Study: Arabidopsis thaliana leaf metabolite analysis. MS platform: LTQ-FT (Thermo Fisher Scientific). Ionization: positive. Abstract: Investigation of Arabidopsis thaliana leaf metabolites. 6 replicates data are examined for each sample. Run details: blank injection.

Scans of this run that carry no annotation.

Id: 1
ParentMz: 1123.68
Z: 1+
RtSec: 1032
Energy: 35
                     mz    relative abundance %
                 570.60                      14
                 571.49                       4
                 863.47                       3
                 994.54                       7
                 995.59                       4
                1037.60                       5
                1038.62                       2
                1061.65                       3
                1065.54                     100
                1066.65                      65
                1067.66                       5
                1095.62                       4
                1096.73                       2
                1105.61                      24
                1106.64                      17
END

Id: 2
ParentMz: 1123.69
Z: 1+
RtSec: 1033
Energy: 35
                     mz    relative abundance %
                 570.33                       6
                 570.96                      13
                 863.49                       4
                 994.54                       7
                 995.57                       6
                1037.57                       4
                1038.55                       2
                1065.55                     100
                1066.61                      66
                1067.67                       5
                1095.62                       4
                1096.68                       2
                1105.56                      20
                1106.57                      19
END

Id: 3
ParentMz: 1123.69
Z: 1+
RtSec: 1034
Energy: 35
                     mz    relative abundance %
                 570.64                      24
                 571.52                       6
                 863.55                       3
                 994.63                       7
                 995.73                       3
                1037.68                       3
                1038.66                       2
                1065.61                     100
                1066.65                      62
                1067.71                       3
                1095.64                       3
                1096.64                       3
                1105.66                      24
                1106.68                      16
END

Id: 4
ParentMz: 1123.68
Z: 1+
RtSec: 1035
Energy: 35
                     mz    relative abundance %
                 570.67                      19
                 571.52                       4
                 863.58                       2
                 994.59                       7
                 995.61                       4
                1037.61                       3
                1038.57                       2
                1065.64                     100
                1066.60                      52
                1095.66                       3
                1096.67                       2
                1105.58                      23
                1106.64                      15
END

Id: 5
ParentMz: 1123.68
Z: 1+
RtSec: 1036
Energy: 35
                     mz    relative abundance %
                 570.58                       6
                 571.43                       3
                 863.48                       2
                 994.54                       8
                 995.54                       5
                1037.62                       3
                1038.70                       2
                1065.60                     100
                1066.65                      58
                1067.72                       5
                1095.58                       3
                1105.58                      24
                1106.65                      17
END

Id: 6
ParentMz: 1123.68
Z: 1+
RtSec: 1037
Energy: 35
                     mz    relative abundance %
                 570.62                      22
                 571.53                       4
                 863.54                       2
                 994.54                       7
                 995.60                       4
                1037.58                       2
                1038.69                       3
                1065.66                     100
                1066.61                      54
                1067.61                       3
                1095.65                       3
                1105.61                      22
                1106.66                      14
END

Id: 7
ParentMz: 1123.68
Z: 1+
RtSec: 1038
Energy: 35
                     mz    relative abundance %
                 570.62                      12
                 571.47                       4
                 863.45                       2
                 994.58                       7
                 995.69                       4
                1037.63                       4
                1038.64                       2
                1065.65                     100
                1066.61                      57
                1095.64                       3
                1096.70                       2
                1105.60                      25
                1106.68                      15
END

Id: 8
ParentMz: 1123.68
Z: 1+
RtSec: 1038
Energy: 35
                     mz    relative abundance %
                 570.62                      18
                 571.51                       5
                 863.45                       3
                 994.66                       6
                 995.65                       4
                1037.59                       4
                1038.59                       2
                1065.65                     100
                1066.63                      57
                1095.79                       3
                1096.80                       2
                1105.62                      24
                1106.73                      14
END

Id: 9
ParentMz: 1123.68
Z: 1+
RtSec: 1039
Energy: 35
                     mz    relative abundance %
                 570.37                       8
                 571.04                      12
                 863.50                       2
                 994.60                       7
                 995.73                       4
                1037.66                       4
                1038.66                       3
                1065.60                     100
                1066.59                      54
                1095.65                       3
                1105.64                      22
                1106.67                      14
END

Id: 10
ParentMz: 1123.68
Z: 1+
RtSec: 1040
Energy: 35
                     mz    relative abundance %
                 541.58                       3
                 570.62                      34
                 571.47                       6
                 863.48                       3
                 898.65                       2
                 994.58                       6
                 995.62                       4
                1037.60                       3
                1038.70                       2
                1065.62                     100
                1066.65                      61
                1067.56                       4
                1095.62                       3
                1096.63                       3
                1105.62                      25
                1106.66                      17
END

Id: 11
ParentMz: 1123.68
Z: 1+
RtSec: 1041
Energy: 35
                     mz    relative abundance %
                 570.34                       9
                 570.97                      15
                 863.44                       3
                 948.78                       2
                 994.56                       8
                 995.52                       5
                1037.69                       5
                1038.56                       2
                1065.62                     100
                1066.60                      57
                1067.69                       5
                1095.58                       4
                1096.71                       3
                1105.61                      22
                1106.64                      16
END

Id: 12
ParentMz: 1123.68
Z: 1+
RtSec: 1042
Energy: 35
                     mz    relative abundance %
                 570.64                      18
                 571.50                       3
                 898.61                       2
                 994.53                       8
                 995.52                       4
                1037.59                       4
                1038.73                       2
                1065.63                     100
                1066.63                      58
                1067.67                       3
                1095.66                       4
                1096.64                       3
                1105.66                      23
                1106.65                      14
END

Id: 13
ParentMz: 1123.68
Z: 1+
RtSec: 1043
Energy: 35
                     mz    relative abundance %
                 570.64                      19
                 571.44                       6
                 863.40                       2
                 994.54                       8
                 995.61                       5
                1037.58                       4
                1065.57                     100
                1066.60                      59
                1067.71                       3
                1095.55                       4
                1105.61                      24
                1106.63                      15
END

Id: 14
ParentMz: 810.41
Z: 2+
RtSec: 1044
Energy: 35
                     mz    relative abundance %
                 308.16                       3
                 666.03                      20
                 679.80                      35
                 680.45                      35
                 681.48                       3
                 722.62                      19
                 723.37                       3
                 727.50                       6
                 736.52                     100
                 737.37                      27
                 787.81                      13
                 788.55                       8
                 792.74                       4
                 793.58                       9
                 801.64                       5
                 994.40                       5
                1065.45                       8
                1066.54                       6
                1164.57                      20
                1165.50                      11
                1221.64                       8
                1222.58                       6
END

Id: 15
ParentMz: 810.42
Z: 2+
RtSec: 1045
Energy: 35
                     mz    relative abundance %
                 308.22                       3
                 666.03                      15
                 680.03                      56
                 680.91                       9
                 722.58                      16
                 727.60                       4
                 728.37                       2
                 736.53                     100
                 737.36                      19
                 780.63                       3
                 788.09                      15
                 788.81                       3
                 793.14                       8
                 801.50                       2
                 994.58                       4
                1065.44                       9
                1066.43                       5
                1164.51                      19
                1165.55                      11
                1166.64                       3
                1221.54                       8
                1222.40                       4
END

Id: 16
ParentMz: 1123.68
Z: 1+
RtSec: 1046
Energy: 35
                     mz    relative abundance %
                 570.33                       8
                 570.98                      12
                 863.45                       3
                 898.60                       2
                 994.60                      10
                 995.65                       4
                1037.57                       3
                1038.70                       3
                1061.62                       2
                1065.61                     100
                1066.58                      60
                1067.63                       3
                1095.58                       3
                1105.66                      22
                1106.68                      16
END

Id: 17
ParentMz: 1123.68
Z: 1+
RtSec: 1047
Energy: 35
                     mz    relative abundance %
                 570.66                      15
                 571.51                       3
                 863.46                       2
                 898.59                       2
                 994.62                       7
                 995.55                       4
                1037.66                       4
                1038.58                       3
                1065.60                     100
                1066.62                      57
                1067.76                       3
                1095.57                       3
                1096.66                       2
                1105.66                      25
                1106.64                      14
END

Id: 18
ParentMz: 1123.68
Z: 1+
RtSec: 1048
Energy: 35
                     mz    relative abundance %
                 541.83                       2
                 570.34                       8
                 570.96                      22
                 572.01                       2
                 863.35                       3
                 898.62                       2
                 994.55                       9
                 995.63                       6
                1037.57                       5
                1065.64                     100
                1066.62                      63
                1067.74                       5
                1095.77                       4
                1105.63                      26
                1106.67                      15
END

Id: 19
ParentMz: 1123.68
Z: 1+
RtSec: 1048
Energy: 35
                     mz    relative abundance %
                 570.37                      11
                 571.04                      14
                 863.40                       3
                 994.63                       8
                 995.61                       4
                1037.64                       4
                1038.67                       2
                1065.58                     100
                1066.65                      57
                1095.64                       3
                1096.63                       2
                1105.62                      24
                1106.64                      14
END

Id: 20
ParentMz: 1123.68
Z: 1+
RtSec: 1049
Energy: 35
                     mz    relative abundance %
                 570.30                       6
                 570.97                      11
                 863.43                       2
                 994.60                       5
                 995.67                       4
                1037.66                       4
                1038.62                       3
                1065.58                     100
                1066.57                      57
                1067.63                       3
                1095.69                       3
                1105.57                      24
                1106.64                      14
END

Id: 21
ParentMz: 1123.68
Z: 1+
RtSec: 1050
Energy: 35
                     mz    relative abundance %
                 570.68                      11
                 767.37                       4
                 881.54                       2
                 948.99                       3
                 994.51                      10
                 995.60                       3
                1037.58                       5
                1038.73                       3
                1061.78                       3
                1065.59                     100
                1066.62                      75
                1067.61                      10
                1095.77                       4
                1096.59                       7
                1105.68                      24
                1106.64                      19
                1107.82                       3
END

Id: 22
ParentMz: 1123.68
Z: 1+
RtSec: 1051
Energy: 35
                     mz    relative abundance %
                 570.27                       7
                 571.03                      12
                 863.44                       3
                 898.67                       3
                 994.56                       7
                 995.68                       5
                1037.58                       5
                1038.50                       3
                1061.73                       2
                1065.58                     100
                1066.60                      74
                1067.59                       6
                1095.67                       4
                1105.62                      22
                1106.63                      16
END
